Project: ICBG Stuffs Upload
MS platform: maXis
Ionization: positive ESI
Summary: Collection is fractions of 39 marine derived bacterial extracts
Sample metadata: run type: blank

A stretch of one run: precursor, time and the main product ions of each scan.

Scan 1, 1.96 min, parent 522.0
-----
475.5: 0.68
471.8: 0.72
463.0: 0.56
438.8: 0.76
433.9: 0.97
432.0: 0.57
427.9: 0.65
424.5: 0.82
398.2: 0.82
397.5: 0.74
395.5: 0.65
379.8: 0.88
368.9: 0.81
356.9: 0.58
352.1: 0.64
352.0: 0.58
341.9: 0.64
339.5: 1.00
338.8: 0.56
330.5: 0.81
316.5: 0.75
313.5: 0.86
312.4: 0.58
299.3: 0.64
292.5: 0.63
249.9: 0.57
246.4: 0.79
222.0: 0.56
210.9: 0.57
176.0: 0.65
171.0: 0.54
169.0: 0.56
141.0: 0.61
108.0: 0.72
101.0: 0.65
94.9: 0.93
-----

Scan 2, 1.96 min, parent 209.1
-----
204.9: 0.35
194.9: 0.23
193.0: 0.22
189.0: 0.26
186.9: 0.25
186.1: 0.10
185.8: 0.13
185.0: 0.37
175.0: 0.22
173.0: 0.44
172.0: 0.11
168.9: 0.35
157.0: 0.28
155.0: 0.28
153.0: 0.10
143.0: 0.32
139.0: 0.28
134.9: 1.00
134.5: 0.43
134.0: 0.44
134.0: 0.80
133.8: 0.40
131.6: 0.34
125.0: 0.43
124.0: 0.33
117.1: 0.08
117.0: 0.22
115.0: 0.28
112.7: 0.46
107.0: 0.40
106.0: 0.34
96.0: 0.34
93.1: 0.22
82.6: 0.34
59.3: 0.25
-----

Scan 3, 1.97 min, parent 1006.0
-----
1005.9: 1.00
944.0: 0.19
923.2: 0.26
902.0: 0.35
894.1: 0.19
893.9: 0.26
831.6: 0.23
801.0: 0.30
791.0: 0.27
790.0: 0.24
790.0: 0.29
774.0: 0.25
755.2: 0.20
746.9: 0.33
734.9: 0.20
725.7: 0.22
688.8: 0.20
679.0: 0.19
656.0: 0.27
566.9: 0.19
564.9: 0.20
549.1: 0.22
545.9: 0.20
511.2: 0.38
509.9: 0.24
507.5: 0.22
507.4: 0.22
478.2: 0.20
431.9: 0.31
419.4: 0.27
395.5: 0.31
376.9: 0.21
375.9: 0.19
213.7: 0.27
189.0: 0.25
129.1: 0.28
-----

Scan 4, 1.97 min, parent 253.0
-----
252.9: 0.18
251.1: 0.19
241.9: 0.16
237.0: 0.32
234.9: 1.00
233.9: 0.21
218.9: 0.32
216.9: 0.49
213.1: 0.14
212.0: 0.19
201.9: 0.22
200.9: 0.25
200.2: 0.16
199.9: 0.19
199.0: 0.16
199.0: 0.15
198.9: 0.43
198.7: 0.17
181.9: 0.18
180.9: 0.40
176.0: 0.15
175.0: 0.18
173.9: 0.17
173.0: 0.14
172.2: 0.19
168.9: 0.19
158.9: 0.16
157.0: 0.19
152.9: 0.14
149.9: 0.21
144.0: 0.15
134.9: 0.15
129.0: 0.17
99.0: 0.22
88.6: 0.15
80.0: 0.15
-----

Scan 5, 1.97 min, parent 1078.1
-----
1040.0: 0.08
1022.6: 0.08
1009.6: 0.08
1007.0: 0.06
1006.0: 0.10
989.1: 0.07
973.9: 0.07
973.6: 0.08
945.0: 0.07
944.0: 0.07
902.0: 0.10
879.1: 0.07
829.9: 0.09
826.5: 0.08
791.0: 0.07
790.0: 0.06
685.9: 0.07
676.1: 0.09
656.0: 0.07
577.0: 0.11
499.2: 0.08
489.9: 0.10
385.0: 0.04
208.1: 0.11
186.0: 0.10
171.0: 0.05
159.1: 0.11
158.1: 0.15
157.2: 0.04
157.1: 1.00
155.1: 0.11
154.3: 0.16
129.7: 0.14
86.3: 0.16
74.5: 0.08
45.8: 0.10
-----

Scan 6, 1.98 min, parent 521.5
-----
454.9: 0.64
452.5: 0.91
443.0: 0.66
434.9: 0.63
433.9: 0.67
416.9: 0.57
410.8: 0.61
404.8: 0.66
388.9: 0.64
374.0: 0.60
368.5: 0.70
361.9: 0.67
351.4: 0.87
351.0: 0.70
351.0: 0.58
348.5: 0.87
342.2: 0.60
341.9: 0.75
339.5: 0.81
332.0: 0.79
331.4: 1.00
331.0: 0.63
330.5: 0.70
329.5: 0.64
321.5: 0.57
314.5: 0.75
312.5: 0.84
292.3: 0.82
288.9: 0.87
227.4: 0.70
227.0: 0.64
221.1: 0.55
190.0: 0.63
176.0: 0.55
161.6: 0.79
151.0: 0.67
-----

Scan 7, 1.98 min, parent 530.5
-----
525.8: 0.40
508.8: 0.48
495.1: 0.23
474.9: 0.36
456.8: 0.30
454.0: 0.38
453.9: 0.44
446.8: 0.24
397.7: 0.66
386.5: 0.46
386.2: 0.34
371.0: 0.28
366.9: 0.45
365.7: 0.40
359.9: 0.44
350.9: 0.26
346.9: 0.44
340.4: 0.49
339.6: 0.56
339.5: 1.00
339.3: 0.43
325.7: 0.27
314.5: 0.22
290.3: 0.38
266.9: 0.43
243.9: 0.43
239.2: 0.19
232.9: 0.46
223.1: 0.35
205.5: 0.48
186.0: 0.32
176.0: 0.39
163.0: 0.22
157.0: 0.33
142.6: 0.19
110.2: 0.27
-----

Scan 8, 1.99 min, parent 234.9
-----
235.0: 0.28
235.0: 1.00
218.9: 0.48
218.0: 0.34
217.0: 0.28
216.9: 0.42
213.9: 0.26
206.9: 0.29
201.0: 0.32
198.9: 0.57
197.1: 0.28
196.9: 0.27
191.9: 0.32
186.9: 0.42
185.9: 0.28
181.9: 0.32
180.9: 0.28
178.9: 0.28
175.0: 0.30
173.1: 0.34
168.9: 0.27
157.0: 0.46
156.1: 0.25
153.0: 0.34
146.9: 0.25
143.0: 0.33
134.9: 0.25
134.0: 0.30
127.0: 0.28
126.0: 0.25
121.0: 0.29
116.9: 0.27
107.0: 0.28
96.4: 0.27
79.8: 0.31
54.8: 0.33
-----

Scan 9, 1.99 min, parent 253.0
-----
253.0: 0.29
251.1: 0.16
251.0: 0.13
242.7: 0.13
236.0: 0.12
235.0: 0.14
234.9: 1.00
216.9: 0.70
215.0: 0.14
213.2: 0.12
209.9: 0.13
208.9: 0.21
200.9: 0.19
198.9: 0.56
193.9: 0.19
186.9: 0.17
184.0: 0.16
183.9: 0.17
181.1: 0.19
181.0: 0.12
180.9: 0.15
177.0: 0.13
175.0: 0.16
158.9: 0.21
156.1: 0.18
155.0: 0.17
153.7: 0.19
151.7: 0.12
151.0: 0.12
140.6: 0.13
139.0: 0.13
137.2: 0.13
119.0: 0.18
117.7: 0.13
101.7: 0.16
45.4: 0.13
-----

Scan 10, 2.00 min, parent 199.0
-----
195.0: 0.27
193.9: 0.27
193.1: 0.18
193.0: 0.52
177.5: 0.08
177.0: 0.34
175.0: 0.72
169.0: 0.21
168.9: 0.38
164.9: 0.34
159.0: 0.36
157.0: 1.00
156.8: 0.36
152.9: 0.35
142.0: 0.37
141.0: 0.20
141.0: 0.26
139.0: 0.58
134.9: 0.37
130.6: 0.34
129.9: 0.28
122.9: 0.45
122.0: 0.33
121.0: 0.84
116.9: 0.38
107.0: 0.22
96.9: 0.28
95.2: 0.26
90.1: 0.35
65.0: 0.27
59.5: 0.04
58.4: 0.27
47.2: 0.36
-----

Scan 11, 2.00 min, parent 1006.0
-----
1006.1: 0.50
1006.0: 0.39
1006.0: 1.00
999.3: 0.34
992.9: 0.31
945.0: 0.23
944.1: 0.31
944.0: 0.65
943.5: 0.28
933.1: 0.41
922.0: 0.37
894.0: 0.45
883.0: 0.36
830.1: 0.27
812.0: 0.35
811.0: 0.37
793.7: 0.38
792.6: 0.31
791.1: 0.32
790.0: 0.39
789.3: 0.32
783.7: 0.29
757.4: 0.40
738.1: 0.37
713.2: 0.36
678.0: 0.35
652.8: 0.43
563.9: 0.26
546.9: 0.38
509.9: 0.30
451.9: 0.37
407.0: 0.42
186.2: 0.57
148.8: 0.27
91.0: 0.45
70.2: 0.37
-----

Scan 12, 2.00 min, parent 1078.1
-----
1039.9: 0.11
1036.0: 0.11
1028.1: 0.26
1024.0: 0.07
1006.0: 0.12
1000.7: 0.16
956.7: 0.15
945.0: 0.12
945.0: 0.10
944.0: 0.17
938.2: 0.19
923.0: 0.09
922.0: 0.14
919.9: 0.09
902.0: 0.13
893.7: 0.14
790.0: 0.24
790.0: 0.08
777.9: 0.10
679.0: 0.07
678.0: 0.12
643.2: 0.16
641.9: 0.16
183.5: 0.05
173.0: 0.11
162.1: 0.23
159.2: 0.14
158.1: 0.19
158.1: 0.24
158.0: 0.21
157.1: 1.00
154.1: 0.21
144.0: 0.17
100.7: 0.21
79.5: 0.21
56.5: 0.05
-----

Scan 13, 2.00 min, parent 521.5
-----
512.3: 0.28
497.0: 0.31
452.0: 0.27
442.5: 0.28
442.0: 0.30
433.9: 0.28
432.8: 0.42
428.8: 0.32
416.0: 0.36
408.4: 0.31
371.0: 0.25
352.8: 0.30
350.6: 0.26
348.5: 0.30
344.8: 0.27
339.5: 1.00
329.5: 0.26
323.0: 0.27
321.9: 0.26
321.5: 0.31
314.1: 0.29
308.0: 0.26
292.9: 0.29
288.9: 0.28
232.9: 0.37
232.0: 0.30
229.9: 0.52
225.0: 0.33
175.0: 0.25
166.0: 0.28
156.5: 0.26
155.0: 0.30
147.3: 0.26
132.0: 0.28
109.2: 0.30
95.0: 0.26
-----

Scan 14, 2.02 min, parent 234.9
-----
235.0: 1.00
232.4: 0.22
229.0: 0.23
218.9: 0.20
216.9: 0.28
213.9: 0.21
210.9: 0.20
208.9: 0.26
208.0: 0.22
206.9: 0.24
201.9: 0.23
200.9: 0.21
199.4: 0.20
195.1: 0.24
189.0: 0.23
183.9: 0.27
183.0: 0.20
182.9: 0.28
182.9: 0.22
178.9: 0.20
175.0: 0.25
171.0: 0.20
168.9: 0.37
157.0: 0.26
155.1: 0.21
150.9: 0.21
149.0: 0.20
139.0: 0.20
134.9: 0.20
131.2: 0.24
125.0: 0.22
112.8: 0.20
108.1: 0.23
100.9: 0.20
91.8: 0.23
67.3: 0.20
-----

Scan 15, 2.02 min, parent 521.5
-----
474.0: 0.43
455.0: 0.47
453.9: 0.74
427.0: 0.43
398.9: 0.39
388.9: 0.39
375.5: 0.46
375.2: 0.39
370.9: 0.41
348.5: 1.00
342.9: 0.37
342.9: 0.73
341.9: 0.38
340.5: 0.36
339.5: 0.65
331.0: 0.51
330.5: 0.44
329.5: 0.36
321.1: 0.39
319.9: 0.43
312.5: 0.43
302.5: 0.47
299.1: 0.37
291.5: 0.48
290.9: 0.37
256.4: 0.55
248.9: 0.47
247.9: 0.46
231.0: 0.38
229.9: 0.42
189.0: 0.38
184.0: 0.42
176.0: 0.39
169.0: 0.50
155.0: 0.52
111.2: 0.48
-----

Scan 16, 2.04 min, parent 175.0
-----
175.0: 1.00
163.9: 0.17
159.0: 0.19
158.0: 0.15
157.0: 0.64
152.9: 0.26
147.0: 0.21
143.5: 0.18
143.0: 0.16
141.0: 0.32
139.0: 0.44
135.0: 0.19
135.0: 0.16
134.9: 0.15
134.0: 0.21
130.8: 0.17
130.0: 0.15
129.1: 0.15
127.9: 0.18
126.0: 0.15
125.0: 0.19
123.0: 0.33
121.0: 0.15
120.9: 0.20
116.9: 0.18
116.0: 0.26
115.0: 0.19
114.6: 0.20
114.5: 0.17
111.6: 0.16
107.5: 0.19
101.0: 0.15
93.9: 0.15
90.7: 0.20
59.5: 0.17
48.8: 0.22
-----

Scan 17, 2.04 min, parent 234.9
-----
235.0: 1.00
223.0: 0.45
218.9: 0.32
217.2: 0.22
216.9: 0.96
215.1: 0.29
213.9: 0.53
212.9: 0.33
211.9: 0.34
209.9: 0.30
208.9: 0.34
205.9: 0.40
204.5: 0.36
200.9: 0.58
200.9: 0.43
199.9: 0.38
198.9: 0.57
185.0: 0.61
184.9: 0.39
182.9: 0.48
180.9: 0.33
180.6: 0.38
174.9: 0.46
166.0: 0.31
158.9: 0.38
157.0: 0.40
155.0: 0.36
154.5: 0.55
138.8: 0.43
134.9: 0.33
132.0: 0.41
131.1: 0.50
120.5: 0.57
104.5: 0.29
103.3: 0.40
98.0: 0.45
-----

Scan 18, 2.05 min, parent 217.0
-----
212.9: 0.55
212.0: 0.50
201.4: 0.48
200.9: 0.64
198.0: 0.50
195.0: 0.32
194.9: 0.37
184.6: 0.58
183.0: 0.11
178.9: 0.61
173.6: 0.15
171.0: 0.50
169.0: 0.29
169.0: 0.48
162.9: 0.55
159.0: 0.39
158.9: 0.20
158.9: 0.42
156.9: 0.41
153.0: 0.10
153.0: 1.00
139.0: 0.36
137.0: 0.40
135.9: 0.37
127.4: 0.47
122.3: 0.42
116.9: 0.57
111.0: 0.31
93.0: 0.49
-----

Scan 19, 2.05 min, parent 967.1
-----
926.0: 0.16
924.0: 0.41
922.0: 0.71
920.7: 0.11
902.0: 0.21
876.7: 0.37
868.5: 0.34
864.9: 0.28
849.9: 0.37
837.7: 0.34
834.1: 0.42
790.0: 0.37
781.1: 0.38
688.4: 0.12
678.0: 0.28
670.9: 0.39
658.0: 0.22
657.7: 0.38
528.0: 0.42
514.6: 0.40
510.0: 0.50
507.5: 1.00
506.8: 0.44
489.5: 0.51
451.5: 0.63
425.0: 0.38
411.4: 0.36
395.5: 0.62
368.5: 0.63
351.0: 0.28
147.2: 0.06
137.1: 0.38
97.5: 0.31
82.1: 0.39
-----

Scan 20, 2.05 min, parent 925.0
-----
923.0: 0.38
922.0: 1.00
791.0: 0.03
790.0: 0.13
679.0: 0.03
678.0: 0.18
566.0: 0.09
545.9: 0.04
453.9: 0.05
433.9: 0.04
-----

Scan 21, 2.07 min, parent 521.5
-----
459.1: 0.54
454.0: 0.74
451.1: 0.51
442.5: 0.56
440.5: 0.54
434.0: 0.57
431.9: 0.53
416.0: 0.55
396.0: 0.56
395.5: 0.55
386.6: 0.47
386.5: 0.52
354.2: 0.45
348.5: 0.50
348.5: 0.67
339.9: 0.46
339.5: 0.53
321.9: 1.00
314.9: 0.55
311.5: 0.55
273.5: 0.47
265.5: 0.56
264.0: 0.51
257.0: 0.49
249.9: 0.70
248.9: 0.46
236.0: 0.46
234.9: 0.45
227.9: 0.48
176.0: 0.49
167.0: 0.52
166.0: 0.52
163.1: 0.46
151.0: 0.46
136.9: 0.48
95.0: 0.88
-----

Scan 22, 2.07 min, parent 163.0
-----
157.0: 0.50
144.8: 0.13
144.1: 0.20
143.0: 0.80
140.0: 0.48
139.0: 0.49
135.3: 0.10
135.0: 0.13
135.0: 0.19
134.9: 0.19
134.7: 0.18
134.5: 0.60
134.5: 0.20
134.0: 0.63
133.1: 0.66
132.0: 0.69
131.5: 0.54
125.0: 1.00
113.6: 0.31
111.0: 0.37
98.0: 0.82
89.0: 0.53
82.3: 0.31
69.8: 0.63
58.7: 0.05
51.3: 0.53
47.8: 0.39
-----

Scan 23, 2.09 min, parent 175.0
-----
175.0: 0.75
173.5: 0.21
165.0: 0.24
165.0: 0.29
163.2: 0.27
159.0: 0.32
158.0: 0.30
157.0: 0.35
157.0: 1.00
156.5: 0.28
153.0: 0.46
149.0: 0.19
146.4: 0.28
143.0: 0.34
142.3: 0.22
141.0: 0.18
139.0: 0.20
139.0: 0.36
136.9: 0.21
134.0: 0.23
130.0: 0.23
128.4: 0.21
125.0: 0.21
124.0: 0.21
120.9: 0.27
118.0: 0.26
117.5: 0.22
116.9: 0.19
110.7: 0.21
107.0: 0.20
103.5: 0.26
98.0: 0.22
93.4: 0.30
90.8: 0.25
55.9: 0.28
55.2: 0.22
-----

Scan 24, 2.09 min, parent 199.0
-----
197.0: 0.12
195.0: 0.16
193.0: 0.25
189.0: 0.08
177.0: 0.42
176.0: 0.20
175.0: 1.00
160.0: 0.26
159.0: 0.56
157.0: 0.67
152.9: 0.21
142.0: 0.07
141.6: 0.23
141.0: 0.74
140.0: 0.18
139.0: 0.78
136.9: 0.24
134.9: 0.23
127.2: 0.08
127.2: 0.05
127.0: 0.13
127.0: 0.15
123.9: 0.23
122.9: 0.34
121.0: 0.32
116.9: 0.18
110.2: 0.27
107.0: 0.31
96.1: 0.25
70.6: 0.23
63.3: 0.20
62.1: 0.24
61.3: 0.19
45.5: 0.24
-----

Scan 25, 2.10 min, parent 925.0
-----
923.0: 0.32
922.0: 1.00
791.0: 0.04
790.0: 0.13
679.0: 0.04
678.0: 0.10
566.0: 0.07
546.0: 0.04
433.9: 0.03
321.9: 0.03
-----

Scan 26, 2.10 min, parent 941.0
-----
902.0: 0.68
898.2: 0.66
891.6: 0.51
885.9: 0.75
873.8: 0.60
846.0: 0.87
838.6: 0.57
790.0: 0.57
678.0: 0.68
667.8: 0.77
665.0: 0.55
656.1: 0.53
655.9: 0.57
637.7: 0.68
633.7: 0.55
630.3: 0.60
619.9: 0.58
508.1: 0.58
507.5: 0.92
502.5: 0.74
498.5: 0.85
481.0: 0.98
479.6: 0.66
465.8: 0.62
452.4: 0.98
452.0: 0.89
446.8: 0.49
443.5: 0.91
443.5: 0.92
442.5: 0.89
404.5: 0.74
395.5: 1.00
348.5: 0.83
245.2: 0.60
235.0: 0.49
207.0: 0.79
-----

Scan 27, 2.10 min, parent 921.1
-----
921.3: 0.06
921.0: 0.06
808.0: 0.06
792.0: 0.08
791.0: 0.25
790.2: 0.07
790.0: 1.00
770.0: 0.06
679.0: 0.19
678.0: 0.76
676.0: 0.06
658.0: 0.15
656.0: 0.08
567.0: 0.11
566.0: 0.49
564.0: 0.08
545.9: 0.12
544.0: 0.09
526.0: 0.06
454.9: 0.14
453.9: 0.19
433.9: 0.07
371.0: 0.06
351.0: 0.06
341.9: 0.08
331.0: 0.07
321.9: 0.16
319.9: 0.06
317.9: 0.06
259.9: 0.05
250.9: 0.10
248.9: 0.06
247.9: 0.07
237.0: 0.06
232.9: 0.06
176.0: 0.15
-----

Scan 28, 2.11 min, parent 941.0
-----
902.0: 0.79
898.9: 0.40
897.3: 0.46
855.2: 0.45
853.4: 0.39
790.0: 0.45
780.0: 0.46
669.0: 0.40
657.9: 0.38
637.8: 0.51
566.0: 0.36
538.4: 0.44
527.9: 0.39
527.0: 0.40
514.4: 0.38
509.5: 0.49
508.0: 0.77
507.5: 0.51
500.7: 0.40
500.5: 0.46
498.5: 0.60
481.0: 0.64
456.3: 0.40
452.0: 0.36
451.5: 0.51
443.0: 0.43
442.5: 1.00
433.5: 0.52
395.5: 0.47
395.5: 0.57
386.5: 0.59
369.1: 0.53
321.9: 0.46
317.9: 0.47
139.1: 0.60
119.6: 0.36
-----

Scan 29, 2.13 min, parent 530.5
-----
514.8: 0.38
510.9: 0.43
508.8: 0.54
506.8: 0.54
492.9: 0.59
463.8: 0.56
458.8: 1.00
441.5: 0.75
435.0: 0.44
426.3: 0.72
419.8: 0.66
414.9: 0.49
404.5: 0.59
389.8: 0.69
386.9: 0.38
370.9: 0.51
368.5: 0.65
342.9: 0.62
341.1: 0.81
337.1: 0.49
330.5: 0.68
312.5: 0.56
307.0: 0.43
298.5: 0.53
293.9: 0.87
291.5: 0.59
272.4: 0.59
261.0: 0.43
249.0: 0.49
225.9: 0.51
163.0: 0.37
158.9: 0.62
153.0: 0.71
151.0: 0.91
95.0: 0.71
93.0: 0.76
-----

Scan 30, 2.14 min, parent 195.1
-----
194.9: 0.22
179.0: 0.26
177.0: 0.39
175.0: 0.56
171.0: 0.41
170.1: 0.36
169.1: 0.36
160.9: 0.50
159.0: 0.74
157.0: 0.38
157.0: 0.28
153.0: 0.55
139.9: 0.45
139.0: 1.00
135.9: 0.35
135.0: 0.29
134.9: 0.31
133.9: 0.33
121.0: 0.31
116.9: 0.37
109.1: 0.38
103.1: 0.38
101.9: 0.26
92.5: 0.04
62.4: 0.40
-----

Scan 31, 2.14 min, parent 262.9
-----
255.0: 0.29
246.9: 0.19
245.9: 0.24
244.9: 0.22
240.4: 0.29
237.9: 0.20
236.9: 0.27
235.9: 0.23
235.0: 1.00
233.0: 0.32
226.9: 0.28
220.9: 0.25
217.0: 0.19
204.9: 0.32
195.0: 0.27
194.1: 0.29
191.2: 0.29
190.1: 0.21
182.9: 0.21
181.9: 0.21
177.0: 0.39
176.2: 0.22
169.4: 0.22
168.9: 0.27
167.0: 0.21
165.9: 0.20
165.0: 0.27
155.0: 0.22
155.0: 0.22
153.0: 0.19
146.0: 0.25
137.0: 0.23
125.5: 0.36
121.1: 0.24
116.0: 0.33
97.1: 0.24
-----

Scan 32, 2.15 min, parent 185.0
-----
185.0: 0.23
175.0: 0.28
173.0: 0.37
169.9: 0.30
164.0: 0.43
157.0: 0.35
156.1: 0.21
155.0: 0.30
152.9: 0.22
144.1: 0.35
143.5: 0.35
143.0: 0.21
143.0: 1.00
141.1: 0.31
141.0: 0.31
134.9: 0.38
134.5: 0.35
134.0: 0.61
133.0: 0.20
129.6: 0.33
125.5: 0.26
125.0: 0.26
125.0: 0.40
116.9: 0.77
114.0: 0.33
109.0: 0.30
107.5: 0.21
107.0: 0.56
107.0: 0.30
98.4: 0.31
98.0: 0.35
93.1: 0.33
89.9: 0.26
89.5: 0.31
68.8: 0.23
51.3: 0.31
-----

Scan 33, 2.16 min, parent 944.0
-----
944.2: 0.20
944.0: 1.00
905.0: 0.21
904.0: 0.18
903.1: 0.16
903.0: 0.17
790.0: 0.18
790.0: 0.22
779.0: 0.16
756.7: 0.17
730.9: 0.21
722.7: 0.16
689.2: 0.27
658.0: 0.17
621.9: 0.18
594.7: 0.20
588.8: 0.16
580.3: 0.20
576.8: 0.18
566.0: 0.16
511.5: 0.22
510.0: 0.21
507.5: 0.27
501.6: 0.19
498.5: 0.16
481.0: 0.32
455.9: 0.17
451.5: 0.29
443.0: 0.23
442.5: 0.26
432.5: 0.22
425.0: 0.23
404.5: 0.20
368.4: 0.20
330.0: 0.32
320.5: 0.22
-----

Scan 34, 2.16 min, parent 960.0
-----
958.1: 0.47
958.0: 1.00
957.9: 0.15
940.9: 0.25
940.2: 0.13
922.1: 0.19
914.9: 0.17
914.6: 0.19
904.0: 0.24
903.0: 0.33
856.6: 0.25
826.9: 0.24
805.9: 0.45
793.6: 0.45
771.6: 0.22
770.0: 0.15
758.6: 0.35
749.6: 0.28
713.9: 0.26
701.7: 0.31
700.7: 0.24
697.9: 0.12
678.0: 0.26
659.9: 0.30
658.0: 0.27
608.7: 0.30
582.9: 0.25
516.5: 0.48
508.0: 0.37
498.5: 0.49
476.9: 0.24
469.5: 0.41
424.5: 0.45
386.5: 0.31
243.9: 0.35
129.0: 0.41
-----

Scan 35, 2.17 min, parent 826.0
-----
826.0: 0.14
826.0: 1.00
825.7: 0.07
779.9: 0.08
695.9: 0.13
695.9: 0.08
694.9: 0.13
693.9: 0.14
685.7: 0.07
680.4: 0.17
611.9: 0.08
583.9: 0.16
581.9: 0.16
472.9: 0.11
469.9: 0.07
451.9: 0.10
449.9: 0.09
447.9: 0.07
431.9: 0.08
419.9: 0.07
373.9: 0.08
357.9: 0.08
337.9: 0.07
337.9: 0.12
317.9: 0.08
293.5: 0.07
276.9: 0.07
268.9: 0.08
265.9: 0.07
263.9: 0.09
229.9: 0.10
228.9: 0.09
192.0: 0.08
189.9: 0.11
180.9: 0.09
176.0: 0.09
-----

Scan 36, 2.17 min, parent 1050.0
-----
1027.0: 0.10
1024.0: 0.10
1006.0: 0.08
1006.0: 0.10
998.0: 0.08
990.0: 0.10
978.0: 0.12
944.0: 0.17
944.0: 0.18
923.0: 0.08
922.0: 0.05
922.0: 0.09
884.8: 0.15
870.6: 0.16
848.0: 0.11
803.8: 0.07
688.8: 0.06
658.0: 0.10
653.9: 0.11
574.0: 0.06
543.9: 0.09
516.3: 0.05
515.6: 0.18
498.5: 0.12
479.9: 0.12
364.5: 0.17
300.9: 0.12
289.1: 0.08
130.1: 0.18
129.1: 1.00
128.9: 0.15
128.7: 0.14
98.5: 0.20
83.2: 0.09
62.5: 0.13
59.5: 0.16
-----

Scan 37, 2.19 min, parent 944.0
-----
944.1: 0.24
944.0: 1.00
903.2: 0.23
902.0: 0.22
902.0: 0.47
835.0: 0.24
790.0: 0.36
707.7: 0.31
678.0: 0.22
597.1: 0.27
567.9: 0.25
511.5: 0.31
507.6: 0.24
499.0: 0.30
498.6: 0.32
498.5: 0.24
483.0: 0.24
480.5: 0.31
472.7: 0.27
451.5: 0.24
442.5: 0.34
441.5: 0.30
433.5: 0.33
425.0: 0.22
424.5: 0.24
408.9: 0.23
396.0: 0.25
395.5: 0.31
394.8: 0.27
385.5: 0.24
348.5: 0.32
339.5: 0.23
212.9: 0.28
187.0: 0.28
129.1: 0.25
79.5: 0.28
-----

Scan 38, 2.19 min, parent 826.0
-----
826.1: 0.18
826.0: 1.00
781.3: 0.13
697.2: 0.11
695.9: 0.14
693.9: 0.17
677.7: 0.17
616.9: 0.11
601.9: 0.15
583.9: 0.14
582.9: 0.11
581.9: 0.35
482.1: 0.11
474.9: 0.11
472.9: 0.16
469.9: 0.16
467.9: 0.11
450.8: 0.11
449.9: 0.16
449.9: 0.11
377.9: 0.15
359.9: 0.13
358.9: 0.13
346.9: 0.16
341.9: 0.13
337.9: 0.11
337.9: 0.19
335.0: 0.14
305.9: 0.12
274.9: 0.14
272.9: 0.11
272.7: 0.16
263.9: 0.11
255.0: 0.13
253.9: 0.11
55.7: 0.16
-----

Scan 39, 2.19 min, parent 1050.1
-----
1050.0: 0.10
1009.9: 0.12
1006.2: 0.08
1006.1: 0.13
1006.0: 0.10
1005.9: 0.11
960.6: 0.11
947.8: 0.17
944.0: 0.14
944.0: 0.11
884.6: 0.10
882.9: 0.14
859.6: 0.11
824.8: 0.10
795.6: 0.18
781.7: 0.09
640.9: 0.09
354.7: 0.10
264.9: 0.14
198.0: 0.14
130.2: 0.11
130.1: 0.38
129.1: 1.00
127.1: 0.18
124.8: 0.21
114.1: 0.14
112.2: 0.17
102.1: 0.20
100.6: 0.09
67.5: 0.14
66.6: 0.14
64.8: 0.14
54.3: 0.18
47.7: 0.19
46.9: 0.14
46.2: 0.20
-----

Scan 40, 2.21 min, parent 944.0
-----
944.0: 1.00
920.1: 0.22
824.8: 0.21
791.0: 0.30
758.0: 0.20
741.3: 0.21
717.6: 0.21
678.0: 0.28
665.7: 0.22
664.1: 0.22
657.9: 0.21
637.1: 0.29
623.9: 0.25
622.9: 0.23
587.2: 0.21
566.0: 0.22
508.5: 0.32
507.5: 0.23
499.1: 0.22
481.0: 0.28
451.5: 0.28
442.5: 0.24
442.5: 0.20
434.0: 0.22
431.8: 0.24
424.5: 0.24
419.0: 0.27
395.5: 0.28
395.5: 0.32
376.9: 0.21
339.5: 0.27
331.0: 0.22
282.5: 0.22
169.0: 0.28
161.0: 0.24
95.0: 0.26
-----
